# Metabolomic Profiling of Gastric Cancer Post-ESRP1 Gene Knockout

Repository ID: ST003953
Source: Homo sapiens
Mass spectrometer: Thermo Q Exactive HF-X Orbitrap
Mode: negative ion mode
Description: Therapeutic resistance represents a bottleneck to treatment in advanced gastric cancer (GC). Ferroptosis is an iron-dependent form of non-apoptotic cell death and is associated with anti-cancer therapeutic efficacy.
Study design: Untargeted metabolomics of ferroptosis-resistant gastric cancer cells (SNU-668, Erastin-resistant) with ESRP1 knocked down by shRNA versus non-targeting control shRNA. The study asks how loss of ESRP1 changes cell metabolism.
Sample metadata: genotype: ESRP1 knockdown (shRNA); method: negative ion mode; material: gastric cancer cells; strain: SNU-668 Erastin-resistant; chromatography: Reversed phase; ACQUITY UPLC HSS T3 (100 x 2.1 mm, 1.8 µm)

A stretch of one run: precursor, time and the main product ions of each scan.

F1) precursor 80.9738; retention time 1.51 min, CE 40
51.7211,999

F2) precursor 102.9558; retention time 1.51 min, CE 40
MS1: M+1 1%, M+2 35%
74.0236,999
72.0078,770
80.1152,334

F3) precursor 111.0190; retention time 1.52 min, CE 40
111.0189,999
110.8976,366

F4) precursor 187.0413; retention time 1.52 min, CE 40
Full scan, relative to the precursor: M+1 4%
187.0414,999
115.0198,534
78.9582,186
96.9687,110
125.8729,100
131.0451,65
141.8668,63
71.0127,40
87.0280,34

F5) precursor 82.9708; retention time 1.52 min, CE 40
80.9768,999
54.0489,988

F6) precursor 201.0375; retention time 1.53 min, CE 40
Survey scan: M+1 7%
89.0234,999
154.9146,113
164.8362,103
156.9997,103
129.0039,68
201.0382,58
78.9580,47
128.9006,46
145.0605,37
53.9287,31

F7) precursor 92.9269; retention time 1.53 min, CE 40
92.9269,999
60.5393,30

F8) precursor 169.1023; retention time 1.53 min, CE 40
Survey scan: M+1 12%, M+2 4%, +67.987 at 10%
152.0755,999
169.1025,839
96.9691,496
78.9582,444
72.0076,266
126.8797,147
135.0295,120
153.0794,113
132.8667,81
134.8660,81
92.9264,80
94.9236,75
102.9570,59

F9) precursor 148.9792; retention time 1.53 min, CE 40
108.0190,999
120.9537,418
89.0226,399
122.9516,239
104.9584,160
121.9531,97
119.0536,94
83.8699,87

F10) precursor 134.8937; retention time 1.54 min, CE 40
92.0242,999
134.8934,892
78.9579,66
99.9246,60
93.0279,35
96.9676,33

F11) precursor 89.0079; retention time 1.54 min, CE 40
71.0126,999
87.0079,733

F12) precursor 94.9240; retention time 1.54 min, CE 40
78.9580,999
94.9240,42

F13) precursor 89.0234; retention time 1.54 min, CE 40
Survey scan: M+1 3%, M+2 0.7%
89.0234,999
71.0127,25
87.0076,21

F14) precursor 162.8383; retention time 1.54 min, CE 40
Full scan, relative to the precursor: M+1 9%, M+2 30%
162.8384,999
147.0444,290
89.0233,140
96.9690,137
72.0079,76
78.9577,51
136.9320,35
90.0257,14
103.0531,13

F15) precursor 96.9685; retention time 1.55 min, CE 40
78.9580,999
96.9694,127

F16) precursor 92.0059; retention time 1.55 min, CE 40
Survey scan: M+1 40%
58.0303,999
54.9304,858
57.0627,857
62.0680,843
71.9502,809
64.9232,798
70.0833,734

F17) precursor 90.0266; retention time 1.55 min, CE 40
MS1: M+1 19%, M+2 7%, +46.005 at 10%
90.0267,999
53.9032,78
60.5961,72

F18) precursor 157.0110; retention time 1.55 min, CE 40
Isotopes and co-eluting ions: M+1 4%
89.0233,999
96.9690,424
130.9825,356
78.9580,276
125.8726,173
129.0038,145
102.9880,125
114.9870,93
138.9137,78
128.8989,62
86.9926,58
90.0266,46
122.8933,45
70.9980,42
115.9183,27

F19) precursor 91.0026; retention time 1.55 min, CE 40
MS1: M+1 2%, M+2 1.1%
88.8959,999
80.2170,750

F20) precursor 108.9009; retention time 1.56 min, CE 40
108.9005,999
78.9583,639
94.1468,619
74.3487,536
105.6554,502

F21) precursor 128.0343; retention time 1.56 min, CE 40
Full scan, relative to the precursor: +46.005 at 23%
128.0345,999
88.0383,151

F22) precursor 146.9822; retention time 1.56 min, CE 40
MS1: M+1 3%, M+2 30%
89.0232,999
120.9531,271
144.9537,106
104.9590,98
92.9586,82
61.9876,66

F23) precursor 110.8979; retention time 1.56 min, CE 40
110.8965,999
78.9572,993
80.9095,869

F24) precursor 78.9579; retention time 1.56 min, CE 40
78.9580,999
78.9175,9

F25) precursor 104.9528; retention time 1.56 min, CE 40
68.3561,999
51.2914,835

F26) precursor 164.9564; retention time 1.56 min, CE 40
96.9692,999
78.9579,469
136.9304,192
89.0232,168
148.0470,107
147.0444,106
120.9541,60
72.0076,50
121.0649,45
92.9269,37

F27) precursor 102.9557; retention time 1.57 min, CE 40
74.0240,999
72.0079,759
57.0336,441
80.1216,394
53.1456,380
80.1501,341

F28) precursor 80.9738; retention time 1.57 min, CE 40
80.9159,999
80.9624,764

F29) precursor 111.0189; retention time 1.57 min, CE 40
111.0187,999
78.9573,128
55.5905,122

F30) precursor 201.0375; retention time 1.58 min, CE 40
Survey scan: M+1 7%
89.0233,999
154.9147,183
156.9991,167
164.8357,126
129.0041,124
201.0376,86
78.9581,58
64.0129,37
